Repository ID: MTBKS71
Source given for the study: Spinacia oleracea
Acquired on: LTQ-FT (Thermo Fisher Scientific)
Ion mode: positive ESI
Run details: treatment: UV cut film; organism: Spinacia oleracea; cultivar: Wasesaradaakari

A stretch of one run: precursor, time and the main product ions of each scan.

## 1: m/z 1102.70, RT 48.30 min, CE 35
666.32 100
665.24 69
1084.44 38
648.26 23
486.37 22
647.26 20
1044.44 20
485.33 13
607.20 10
892.20 9
339.14 8
989.07 7
893.32 7
1043.79 6

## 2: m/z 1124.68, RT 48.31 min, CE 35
1066.55 100
1065.57 34
1106.57 28
995.49 9
1105.58 7
1067.53 6
1038.54 6
864.45 4
994.52 4
1096.54 3
899.60 2
1107.57 2
863.48 2

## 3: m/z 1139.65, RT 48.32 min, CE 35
1081.51 100
1121.47 37
1082.62 8
1053.47 6
1010.53 5
1122.65 4
1111.56 3

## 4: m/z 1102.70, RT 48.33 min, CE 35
666.25 100
665.21 78
1084.54 42
648.25 36
1044.25 28
647.24 27
486.29 23
485.32 19
608.30 14
607.31 11
1083.81 8
892.30 8
339.25 7
487.25 7

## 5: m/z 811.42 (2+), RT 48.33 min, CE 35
736.54 100
680.03 71
666.04 26
1164.48 19
722.69 18
737.32 17
1165.52 16
788.05 14
680.99 13
1065.37 12
1222.48 10
1221.42 9
727.67 8
793.25 7

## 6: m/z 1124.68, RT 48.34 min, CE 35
1066.56 100
1065.69 34
1106.62 25
1067.62 9
1105.82 9
995.55 8
1038.51 7
864.49 5
1096.69 4
994.59 3
1062.58 2
949.58 2
1107.63 2

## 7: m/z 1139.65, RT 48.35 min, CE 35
1081.54 100
1121.50 37
1082.59 7
1010.54 5
1053.52 5
1111.58 3
1122.48 3

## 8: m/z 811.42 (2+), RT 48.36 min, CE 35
736.60 100
680.41 59
679.78 29
737.38 21
666.50 19
1165.51 18
1164.49 18
788.20 17
723.04 16
665.75 14
1066.39 10
1221.42 10
1222.40 10
793.16 9

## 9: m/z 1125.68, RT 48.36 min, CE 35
1067.56 100
1066.57 50
1107.59 28
1106.55 12
996.63 7
995.72 6
1068.60 5
1039.57 5
1038.54 3
1097.59 3
864.63 3
865.46 3
950.56 3
1063.65 2

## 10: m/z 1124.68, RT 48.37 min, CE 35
1066.56 100
1065.55 40
1106.64 24
1105.74 11
995.55 8
1067.65 5
1038.59 5
864.45 4
994.48 4
1037.61 3
1096.59 3
863.44 2

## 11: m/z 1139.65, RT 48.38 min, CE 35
1081.51 100
1121.50 41
1082.44 11
1053.53 5
1010.45 5
1122.69 3
1111.60 2
879.46 2
914.51 2

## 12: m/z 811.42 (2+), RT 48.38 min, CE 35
737.03 100
680.04 76
736.32 58
1164.49 27
1165.49 22
666.60 21
723.11 17
788.16 16
680.90 15
1221.41 15
1222.45 13
665.73 13
1065.35 11
793.14 10

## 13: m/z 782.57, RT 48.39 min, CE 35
641.22 100
496.34 57
723.39 54
722.42 51
599.38 29
598.72 25
429.28 23
478.57 22
526.43 20
583.14 14
574.15 14
707.96 14
755.29 11
509.59 11

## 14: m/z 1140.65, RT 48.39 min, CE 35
1082.51 100
1081.56 73
1122.52 37
1121.53 24
1083.63 5
1011.56 5
1054.54 4
1010.43 3
1112.54 3
1053.58 3
915.47 3
1111.44 2

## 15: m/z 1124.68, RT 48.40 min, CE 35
1066.56 100
1065.56 63
1106.61 25
1105.71 16
995.54 10
1038.54 6
1067.52 6
994.47 5
1096.60 4
1037.54 3
864.59 3
863.34 3
899.58 3
1095.55 2

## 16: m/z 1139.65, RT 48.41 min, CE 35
1081.48 100
1121.48 37
1082.54 7
1010.38 6
1053.48 4
1122.51 3
914.42 2
1111.50 2

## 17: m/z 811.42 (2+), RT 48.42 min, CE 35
736.55 100
679.99 65
666.01 23
1164.47 20
1165.48 14
737.40 12
680.93 11
788.55 10
1221.48 10
1065.44 10
723.11 9
722.35 9
787.80 8
1222.47 7

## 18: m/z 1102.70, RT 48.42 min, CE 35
666.33 100
665.21 84
1084.50 39
647.26 31
1044.38 27
648.30 26
485.27 19
486.23 18
607.24 11
893.34 10
339.13 10
608.33 9
971.44 8
892.31 7

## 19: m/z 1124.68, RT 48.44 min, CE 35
1066.55 100
1065.67 51
1106.56 31
995.50 9
1105.56 8
1067.56 7
1038.58 7
864.40 5
994.49 4
1096.55 3
949.65 3
863.38 3
1062.74 2

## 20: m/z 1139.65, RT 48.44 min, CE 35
1081.53 100
1121.57 39
1082.59 9
1053.49 6
1010.52 5
1122.60 4
1111.60 2

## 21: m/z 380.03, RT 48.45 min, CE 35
312.01 100
311.15 42
310.06 10

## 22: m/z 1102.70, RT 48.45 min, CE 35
666.29 100
665.18 79
1084.67 36
648.33 32
647.21 30
485.29 24
486.13 18
1044.37 16
1083.98 13
892.23 13
607.31 9
339.05 8
893.24 8
608.37 7

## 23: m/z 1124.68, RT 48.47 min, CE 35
1066.57 100
1065.55 42
1106.62 26
1105.67 11
995.62 9
1038.59 7
1067.53 7
994.49 4
1096.68 4
864.44 3
949.64 2
1062.72 2
863.40 2

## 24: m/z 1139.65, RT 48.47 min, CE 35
1081.52 100
1121.51 38
1082.52 11
1053.56 5
1010.46 5
1122.66 5
1111.56 3

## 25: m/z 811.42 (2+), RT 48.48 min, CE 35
736.57 100
680.04 70
666.06 23
1164.45 21
1165.50 15
737.37 14
722.32 14
722.99 13
1065.44 11
788.46 11
680.99 10
1221.41 10
1222.52 9
727.60 8

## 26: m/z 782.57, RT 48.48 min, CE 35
722.23 100
641.51 92
640.39 84
723.58 64
478.37 54
496.45 54
589.36 39
526.23 35
599.49 25
303.37 25
359.29 24
697.41 17
356.36 15
309.08 15

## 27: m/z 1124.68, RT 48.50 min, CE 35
1066.56 100
1065.57 40
1106.61 25
1105.58 8
995.53 7
1067.56 6
1038.53 6
994.52 4
1096.60 4
864.53 3
1037.46 2
1107.61 2
949.68 2
863.46 2

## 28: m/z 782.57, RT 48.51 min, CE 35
640.36 100
723.31 90
722.31 71
526.44 54
764.58 48
571.38 29
478.45 29
317.36 28
641.37 25
533.48 21
496.17 21
707.89 20
335.00 19
589.44 16

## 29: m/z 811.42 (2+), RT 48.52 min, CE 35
737.09 100
680.42 52
736.28 32
679.74 31
1165.47 21
722.69 20
666.57 18
788.07 16
1164.48 14
665.84 12
1221.55 10
1222.49 10
1065.56 8
793.56 7

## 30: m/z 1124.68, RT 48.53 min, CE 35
1066.60 100
1065.79 45
1106.61 27
995.54 11
1105.81 10
1067.57 8
1038.62 7
864.46 4
994.47 3
1096.65 3
863.41 3
1037.52 2
899.40 2
1062.64 2

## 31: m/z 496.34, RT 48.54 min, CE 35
478.32 100
184.11 42

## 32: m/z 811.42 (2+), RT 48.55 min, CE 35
736.55 100
679.77 41
680.49 35
1164.49 19
722.61 16
788.10 15
737.42 14
666.49 13
1165.45 13
665.78 10
1065.39 10
1221.49 10
1222.57 8
793.06 7

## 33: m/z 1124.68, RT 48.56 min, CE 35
1066.56 100
1065.51 88
1106.59 26
1105.55 20
995.54 8
994.51 7
1038.57 6
1037.57 6
1067.53 5
863.36 5
864.45 4
1095.59 3
1096.65 3
949.52 3

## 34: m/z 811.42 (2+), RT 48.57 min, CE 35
736.55 100
680.03 75
666.03 24
1164.47 22
722.58 20
737.46 15
1165.46 15
1221.49 12
1065.39 11
680.90 10
788.50 9
1222.51 9
787.82 8
1066.42 8

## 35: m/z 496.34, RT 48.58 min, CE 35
478.29 100
184.14 43

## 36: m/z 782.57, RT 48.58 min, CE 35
722.63 100
640.15 54
723.53 40
526.43 34
764.34 20
672.57 15
599.20 15
617.32 15
641.00 15
528.19 14
478.57 14
548.65 14
589.23 11
651.92 10

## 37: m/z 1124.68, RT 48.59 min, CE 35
1066.54 100
1065.50 34
1106.63 23
1105.74 10
995.47 9
1038.51 7
1067.67 6
994.54 4
1096.65 3
864.38 3
1062.67 2

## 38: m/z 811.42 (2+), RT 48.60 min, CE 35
736.58 100
680.12 78
737.39 23
666.08 22
722.64 19
1164.41 19
1165.43 16
788.50 14
680.96 13
1222.49 11
793.49 10
1221.49 9
1065.38 9
787.71 7

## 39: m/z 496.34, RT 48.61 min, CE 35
478.34 100
184.15 42

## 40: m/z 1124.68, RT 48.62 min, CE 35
1066.56 100
1065.55 64
1106.59 29
1105.58 15
995.56 7
1067.50 6
1038.50 6
994.57 5
1037.52 4
863.40 4
864.49 4
1096.56 3
1095.58 3
949.63 3

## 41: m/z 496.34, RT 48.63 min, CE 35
478.37 100
184.13 40

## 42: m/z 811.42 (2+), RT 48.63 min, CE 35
736.61 100
680.45 44
679.76 29
737.45 20
666.12 19
1164.47 17
1165.45 16
722.66 14
1222.48 9
1221.47 9
1065.36 9
788.39 8
793.19 8
1066.37 6

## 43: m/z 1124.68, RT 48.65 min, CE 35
1066.55 100
1065.59 29
1106.59 27
995.58 9
1105.69 8
1067.53 7
1038.56 7
1096.60 3
864.49 3
994.52 3
949.42 3
1107.69 2
1062.65 2

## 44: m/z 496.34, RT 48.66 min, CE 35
478.32 100
184.16 43

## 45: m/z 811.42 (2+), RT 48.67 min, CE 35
736.97 100
736.25 61
680.34 49
679.73 37
1164.49 29
788.07 27
722.62 26
1165.48 23
666.48 21
680.94 17
1222.47 13
665.75 13
793.41 13
1065.41 12

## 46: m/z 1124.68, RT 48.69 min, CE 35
1066.57 100
1065.54 26
1106.57 25
995.56 7
1067.62 7
1038.51 7
1105.74 7
1096.56 4
864.41 4
994.64 3
949.59 2
1107.59 2

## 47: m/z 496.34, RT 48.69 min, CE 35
478.34 100
184.08 40

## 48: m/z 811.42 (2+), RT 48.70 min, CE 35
736.56 100
680.04 68
737.40 22
666.46 20
722.67 18
1165.45 18
680.95 16
1164.53 15
788.58 14
1222.45 11
1221.47 11
1066.40 10
665.78 10
1065.37 9

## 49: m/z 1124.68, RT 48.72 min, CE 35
1066.57 100
1065.64 48
1106.56 27
995.50 9
1105.58 9
1067.61 7
1038.62 7
994.58 4
864.49 4
1096.60 3
949.55 2
863.55 2

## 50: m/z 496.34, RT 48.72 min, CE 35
478.26 100
184.10 45

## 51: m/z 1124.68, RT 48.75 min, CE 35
1066.56 100
1065.55 38
1106.56 27
1105.56 9
995.52 8
1067.58 6
1038.60 6
994.54 4
1096.62 4
864.57 3
949.54 2
899.50 2
1062.63 2

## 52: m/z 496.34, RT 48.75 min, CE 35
478.31 100
184.19 45

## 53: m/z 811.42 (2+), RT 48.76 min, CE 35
680.05 100
736.97 79
736.27 73
666.02 29
722.63 29
1164.40 26
788.06 23
1165.43 18
1221.47 16
1065.44 14
680.95 13
1222.55 12
793.52 12
727.71 10

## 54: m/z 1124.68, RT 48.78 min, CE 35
1066.58 100
1065.67 30
1106.62 23
1067.52 9
995.52 8
1105.85 7
1038.68 5
864.48 4
1096.54 3
1037.74 3
994.44 3
863.48 3
1107.55 3
1062.63 2

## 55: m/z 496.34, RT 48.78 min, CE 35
478.28 100
184.16 41

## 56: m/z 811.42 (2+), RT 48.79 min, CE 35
736.99 100
736.26 96
680.49 79
679.73 62
666.07 42
1164.44 39
723.02 23
1165.45 22
1221.46 18
722.34 16
788.48 16
793.16 16
1065.37 15
1222.50 14

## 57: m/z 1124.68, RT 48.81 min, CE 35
1066.63 100
1065.78 31
1106.64 24
995.57 9
1067.54 8
1105.83 7
1038.60 6
864.44 4
1096.65 4
994.59 3
1062.53 2
949.55 2
899.51 2

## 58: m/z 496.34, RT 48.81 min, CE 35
478.29 100
184.13 40

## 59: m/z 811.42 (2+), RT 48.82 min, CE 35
736.96 100
680.49 76
736.25 56
679.74 34
666.15 28
1165.51 24
788.09 20
1164.54 20
722.61 19
1222.47 15
793.55 10
1221.41 10
1065.37 10
723.54 10

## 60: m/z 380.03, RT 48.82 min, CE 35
311.93 100
311.11 41
310.01 9

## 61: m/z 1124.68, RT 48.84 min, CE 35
1066.54 100
1065.58 42
1106.59 26
1105.57 9
995.56 8
1038.57 7
1067.64 6
994.51 5
1096.54 3
864.44 3
863.43 3
1037.60 2

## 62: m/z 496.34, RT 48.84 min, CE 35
478.33 100
184.12 40

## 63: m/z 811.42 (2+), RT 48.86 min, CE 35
736.57 100
680.03 61
737.39 21
666.05 21
1164.47 19
680.93 16
1165.51 15
722.59 15
1221.46 11
727.88 9
788.48 9
1222.45 8
1065.40 8
793.19 7

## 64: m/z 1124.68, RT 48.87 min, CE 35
1066.57 100
1065.58 79
1106.55 28
1105.53 18
995.54 9
994.53 7
1067.61 7
1038.59 7
1037.64 5
864.45 4
863.41 4
1096.57 4
949.57 3
1095.63 3

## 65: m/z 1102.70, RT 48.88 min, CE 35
666.33 100
665.21 75
1084.60 40
1044.46 34
648.31 32
485.31 29
486.26 25
647.27 21
607.40 15
608.40 14
892.46 10
971.11 9
514.43 7
504.24 6

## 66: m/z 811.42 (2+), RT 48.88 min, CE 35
736.57 100
680.05 64
1164.48 22
737.48 18
666.42 16
1165.48 16
788.10 14
1221.44 13
723.02 12
680.97 11
1065.38 9
665.79 9
1222.46 9
722.31 8

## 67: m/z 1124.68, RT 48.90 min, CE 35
1066.54 100
1065.55 39
1106.60 24
1105.75 11
995.51 9
1038.58 8
1067.60 7
864.51 4
994.49 3
1096.62 3
949.65 3
863.41 3
1107.65 3
1037.56 2

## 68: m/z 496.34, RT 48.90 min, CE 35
478.33 100
184.13 43

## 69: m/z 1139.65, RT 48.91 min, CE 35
1081.48 100
1121.52 38
1082.63 9
1010.50 6
1122.53 4
1053.52 4
1111.43 3

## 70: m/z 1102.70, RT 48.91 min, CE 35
666.29 100
665.21 94
1084.59 37
648.33 31
647.15 29
485.23 28
486.36 25
1044.33 18
1083.74 15
607.24 11
339.24 9
608.33 8
1043.49 8
892.35 7

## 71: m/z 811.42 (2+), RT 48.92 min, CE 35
736.55 100
680.42 41
679.74 38
666.08 26
1164.47 20
722.60 17
737.43 15
788.04 15
1165.47 14
1221.55 11
1065.33 9
1222.55 7
793.13 6
1066.42 6

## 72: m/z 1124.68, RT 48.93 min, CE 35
1066.52 100
1065.49 41
1106.56 26
1105.58 10
995.52 8
1038.59 6
1067.58 6
994.52 4
863.63 3
1096.61 3
864.49 2
1107.67 2

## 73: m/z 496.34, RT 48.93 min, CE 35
478.33 100
184.09 39

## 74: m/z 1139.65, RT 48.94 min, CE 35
1081.47 100
1121.51 38
1082.53 7
1010.54 5
1053.52 5
1122.53 4
1111.49 3

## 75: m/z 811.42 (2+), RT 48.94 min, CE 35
736.97 100
680.45 60
736.25 52
679.73 44
722.81 37
666.05 27
1164.46 27
1165.49 23
1222.47 14
1065.42 14
1221.52 13
788.48 11
787.82 10
727.66 10

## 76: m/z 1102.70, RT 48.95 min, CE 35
666.25 100
665.20 72
1084.67 36
648.34 29
486.19 26
647.31 22
1044.41 22
485.26 21
892.49 12
607.26 11
608.29 10
339.27 9
971.30 8
893.49 8

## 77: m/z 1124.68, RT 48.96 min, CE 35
1066.57 100
1065.57 40
1106.63 26
1105.73 11
995.49 8
1067.51 6
1038.51 5
1096.62 4
994.56 3
864.48 3
863.38 3
1037.43 2
949.59 2

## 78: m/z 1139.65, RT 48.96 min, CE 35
1081.51 100
1121.53 43
1082.47 10
1010.40 5
1053.52 4
1122.55 4
1111.49 3
914.54 2

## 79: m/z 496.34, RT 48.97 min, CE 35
478.32 100
184.07 43

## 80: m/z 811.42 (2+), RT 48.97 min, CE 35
737.00 100
736.26 79
680.42 72
679.77 51
666.09 36
1164.40 29
722.60 28
788.04 26
1165.48 23
1222.47 16
1221.48 15
727.91 13
1065.43 12
793.47 12

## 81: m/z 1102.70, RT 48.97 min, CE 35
666.22 100
665.24 90
1084.59 42
648.30 30
486.28 29
647.22 26
485.27 23
1044.43 19
608.23 15
1083.63 12
891.72 11
892.54 10
607.12 8
504.12 7

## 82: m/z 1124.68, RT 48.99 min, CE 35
1066.54 100
1065.49 47
1106.52 29
1105.50 10
995.54 9
1067.60 7
1038.59 7
994.50 5
1096.60 3
864.45 3
1037.49 3
863.48 3
1107.48 2
949.49 2

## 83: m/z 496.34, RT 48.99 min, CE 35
478.32 100
184.14 41

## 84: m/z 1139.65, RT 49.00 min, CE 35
1081.49 100
1121.51 37
1082.48 11
1010.43 4
1053.45 4
1122.56 4
1111.51 3

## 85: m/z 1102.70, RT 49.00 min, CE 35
666.34 100
665.26 81
1084.61 39
648.35 33
647.28 25
486.25 24
485.32 21
1044.43 20
607.26 13
892.33 10
608.27 8
893.39 8
339.23 7
487.20 7

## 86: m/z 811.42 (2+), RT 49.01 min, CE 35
736.53 100
680.49 42
679.81 41
666.13 24
722.59 21
1164.53 18
788.09 15
1165.51 15
737.38 14
1221.43 11
1065.37 10
1222.48 9
793.01 8
1066.42 6

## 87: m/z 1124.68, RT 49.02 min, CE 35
1066.58 100
1065.72 34
1106.58 29
1067.57 8
995.55 8
1105.61 6
1038.65 5
864.47 4
1096.59 3
1038.00 3
994.74 2
863.41 2

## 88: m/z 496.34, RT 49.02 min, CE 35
478.29 100
184.16 40

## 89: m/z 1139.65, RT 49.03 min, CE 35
1081.51 100
1121.49 40
1082.51 8
1053.45 5
1010.45 5
1122.60 4
1111.54 3
879.34 2

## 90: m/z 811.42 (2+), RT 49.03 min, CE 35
736.55 100
680.05 65
1164.40 22
788.13 18
737.45 16
666.51 16
1165.46 14
665.84 12
680.96 11
723.03 11
1065.35 10
722.36 10
1221.48 10
1222.49 9

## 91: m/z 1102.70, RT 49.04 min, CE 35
666.37 100
665.32 98
1084.64 46
648.35 30
486.16 29
647.23 29
1044.35 24
485.25 18
608.20 11
1083.87 9
339.10 9
893.29 9
487.21 8
892.33 8
